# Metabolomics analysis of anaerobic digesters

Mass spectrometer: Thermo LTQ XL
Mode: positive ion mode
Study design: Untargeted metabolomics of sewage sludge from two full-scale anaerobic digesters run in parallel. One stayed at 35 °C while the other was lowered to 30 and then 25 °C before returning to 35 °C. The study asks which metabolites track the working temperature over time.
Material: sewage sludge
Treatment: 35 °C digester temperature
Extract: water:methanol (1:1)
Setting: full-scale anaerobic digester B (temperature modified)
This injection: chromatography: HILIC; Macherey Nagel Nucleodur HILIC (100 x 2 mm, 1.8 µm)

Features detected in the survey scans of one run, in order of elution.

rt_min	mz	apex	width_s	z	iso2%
8.43	505.372	8.1e3	9	-	-
8.44	489.314	1.2e5	14	2	-
8.44	454.744	8.8e3	12	-	-
8.46	60.044	3.4e5	11	-	-
8.46	499.778	6.3e4	12	2	-
8.46	370.295	1.2e4	25	-	-
8.46	522.843	8.9e3	4	-	-
8.46	249.127	8.4e3	8	-	-
8.47	453.285	4.8e4	13	-	-
8.47	253.085	1.4e4	32	-	-
8.47	488.808	1.4e4	18	-	-
8.49	166.086	3.2e5	10	1	-
8.49	521.791	4.2e4	19	2	-
8.49	120.080	1.3e4	13	-	-
8.49	359.233	1.0e4	4	-	-
8.50	475.298	5.0e4	15	-	-
8.50	463.750	2.1e4	15	-	-
8.50	81.988	2.1e4	13	-	-
8.50	109.076	1.4e4	11	-	-
8.50	532.256	1.3e4	18	-	-
8.50	297.991	1.1e4	7	-	-
8.50	466.795	8.8e3	5	-	-
8.50	340.196	8.8e3	13	-	-
8.52	511.326	9.5e4	19	2	-
8.52	192.141	5.1e4	61	-	-
8.52	268.098	2.9e4	4	1	-
8.52	398.001	1.1e4	7	-	-
8.53	101.071	3.2e5	9	-	-
8.53	120.966	2.9e4	23	-	-
8.56	513.804	9.7e3	16	-	-
8.58	107.055	8.2e3	6	-	-
8.59	475.800	2.3e4	16	2	-
8.61	126.021	6.9e4	20	-	-
8.61	497.311	6.2e4	18	2	-
8.61	543.804	3.9e4	17	1	-
8.61	546.281	1.5e4	7	-	-
8.61	532.758	1.2e4	20	-	-
8.61	498.770	1.0e4	24	-	-
8.61	131.162	9.1e3	7	-	-
8.62	60.044	3.1e5	13	-	-
8.62	330.042	2.7e4	16	-	-
8.62	485.763	2.4e4	14	2	-
8.62	488.306	1.8e4	17	-	-
8.64	533.339	1.0e5	12	2	-
8.64	316.223	2.8e4	12	-	-
8.64	532.331	1.5e4	5	2	-
8.64	158.153	1.3e4	16	-	-
8.64	306.263	1.2e4	38	-	-
8.64	155.087	9.7e3	11	-	-
8.64	158.985	9.5e3	8	-	-
8.64	496.227	8.8e3	9	-	-
8.65	529.788	2.9e4	8	-	-
8.65	544.306	2.6e4	6	-	-
8.65	507.775	2.6e4	21	-	-
8.65	325.073	2.5e4	29	-	-
8.65	302.207	2.0e4	36	-	-
8.65	164.104	1.7e4	7	-	-
8.65	520.783	8.0e3	7	-	-
8.67	554.269	1.8e4	13	-	-
8.67	143.048	1.7e4	17	-	-
8.67	568.295	1.5e4	12	-	-
8.67	289.113	1.4e4	27	-	-
8.67	123.093	1.3e4	15	-	-
8.67	286.125	1.2e4	13	-	-
8.67	138.938	1.1e4	6	-	-
8.67	498.314	1.1e4	16	-	-
8.67	510.820	9.3e3	6	-	-
8.67	535.817	8.9e3	14	-	-
8.68	519.324	4.0e4	18	-	-
8.68	183.047	1.0e4	25	-	-
8.68	411.322	8.2e3	8	-	-
8.69	508.277	1.5e4	28	-	-
8.69	286.102	9.8e3	7	-	-
8.69	303.031	8.6e3	16	-	-
8.71	286.122	2.5e4	18	-	-
8.71	576.282	1.5e4	26	-	-
8.72	578.369	1.7e4	5	-	-
8.72	130.097	1.1e4	11	-	-
8.74	519.825	2.1e4	17	-	-
8.75	565.817	3.9e4	18	2	-
8.75	590.308	1.6e4	24	-	-
8.75	540.253	1.4e4	5	-	-
8.75	576.286	1.2e4	7	-	-
8.77	555.352	7.5e4	17	2	-
8.77	587.830	4.3e4	14	-	-
8.77	81.987	1.8e4	17	-	-
8.77	510.319	1.8e4	17	-	-
8.78	326.068	1.6e4	14	-	-
8.78	530.291	1.0e4	24	-	-
8.80	268.103	2.2e4	22	-	-
8.80	532.332	1.2e4	10	-	-
8.80	520.326	9.7e3	12	-	-
8.81	217.154	4.4e4	8	-	-
8.81	541.337	3.6e4	19	-	-
8.81	286.107	3.0e4	25	-	-
8.81	153.032	2.5e4	15	-	-
8.81	130.108	1.1e4	13	-	-
8.81	564.810	8.2e3	6	-	-
8.83	577.366	6.9e4	21	2	-
8.83	60.055	3.5e4	8	-	-
8.83	598.295	2.5e4	7	2	-
8.83	124.095	2.2e4	21	-	-
8.83	318.202	1.5e4	24	-	-
8.83	542.796	1.2e4	11	-	-
8.83	309.098	9.6e3	10	-	-
8.84	164.106	3.0e4	13	-	-
8.84	588.332	2.1e4	17	-	-
8.87	64.015	3.6e5	8	-	-
8.87	60.044	3.5e5	11	-	-
8.87	551.802	3.2e4	11	2	-
8.87	585.865	2.1e4	23	-	-
8.87	98.975	1.7e4	11	-	-
8.87	237.123	1.6e4	5	-	-
8.87	222.005	1.5e4	29	-	-
8.87	183.047	1.2e4	10	-	-
8.89	599.880	4.7e4	12	-	-
8.89	199.039	3.1e4	71	-	-
8.89	541.839	2.5e4	13	-	-
8.89	562.266	1.6e4	11	-	-
8.89	359.228	1.1e4	30	-	-
8.89	129.102	1.1e4	11	-	-
8.89	124.087	1.1e4	15	-	-
8.89	609.175	1.0e4	32	-	-
8.90	563.852	2.0e4	15	-	-
8.90	266.157	2.0e4	8	-	-
8.90	207.159	1.2e4	29	-	-
8.90	419.277	8.9e3	13	-	-
8.90	242.087	8.3e3	10	-	-
8.92	373.244	1.6e4	17	-	-
8.92	612.321	1.4e4	12	-	-
8.92	199.001	9.2e3	4	-	-
8.92	164.080	7.9e3	13	-	-
8.93	86.096	6.6e4	23	-	-
8.93	573.815	2.4e4	10	2	-
8.93	620.308	2.2e4	15	2	-
8.93	588.832	1.1e4	17	-	-
8.93	164.171	9.2e3	16	-	-
8.95	609.844	4.4e4	13	2	-
8.95	333.042	2.4e4	13	-	-
8.95	617.841	2.0e4	4	-	-
8.95	139.050	1.6e4	12	-	-
8.95	309.098	1.3e4	20	-	-
8.95	112.895	1.2e4	16	-	-
8.95	370.295	9.8e3	12	-	-
8.95	523.301	7.9e3	5	-	-
8.96	64.015	3.6e5	5	-	-
8.96	60.044	2.7e5	5	-	-
8.96	599.379	7.0e4	18	1	-
8.96	286.107	4.1e4	13	-	-
8.96	563.350	3.8e4	15	1	-
8.96	132.100	1.8e4	7	-	-
8.96	584.279	1.6e4	11	-	-
8.96	114.091	1.5e4	54	-	-
8.96	289.113	1.4e4	15	-	-
8.96	132.104	1.3e4	6	-	-
8.96	414.321	1.0e4	11	-	-
8.96	411.321	8.2e3	11	-	-
8.98	610.846	9.7e3	17	-	-
8.99	150.094	8.5e3	17	-	-
8.99	324.060	7.9e3	6	-	-
9.01	165.109	9.4e4	8	-	-
9.01	233.149	5.4e4	11	-	-
9.01	598.371	1.1e4	17	-	-
9.02	621.392	5.2e4	21	2	-
9.02	286.122	2.4e4	13	-	-
9.02	642.322	2.2e4	20	2	-
9.02	621.310	9.1e3	9	-	-
9.04	598.305	9.5e3	15	-	-
9.04	195.043	9.4e3	17	-	-
9.04	194.677	8.6e3	21	-	-
9.05	631.857	3.4e4	19	2	-
9.05	595.828	2.6e4	20	2	-
9.05	164.116	1.5e4	17	-	-
9.05	267.172	9.4e3	12	-	-
9.07	182.081	6.6e4	11	-	-
9.07	268.097	3.6e4	4	-	-
9.07	146.094	1.6e4	21	-	-
9.07	634.335	1.5e4	13	-	-
9.07	606.292	1.0e4	21	-	-
9.07	479.276	9.6e3	26	-	-
9.07	406.202	8.5e3	10	-	-
9.08	348.053	1.4e4	32	-	-
9.10	585.363	2.5e4	25	-	-
9.10	162.148	2.5e4	12	-	-
9.10	182.031	9.7e3	24	-	-
9.11	117.113	8.6e4	13	-	-
9.11	104.992	2.8e4	18	-	-
9.11	116.081	1.3e4	4	-	-
9.11	83.060	1.0e4	9	-	-
9.13	268.097	3.8e4	4	-	-
9.13	606.795	1.3e4	15	-	-
9.13	654.872	1.1e4	17	-	-
9.13	678.864	8.3e3	4	-	-
9.14	150.058	4.6e4	14	-	-
9.14	155.086	1.1e4	7	-	-
9.14	638.355	8.2e3	7	-	-
9.16	60.044	3.0e5	5	-	-
9.16	643.405	3.8e4	21	2	-
9.16	664.334	2.0e4	11	2	-
9.16	275.110	1.8e4	8	-	-
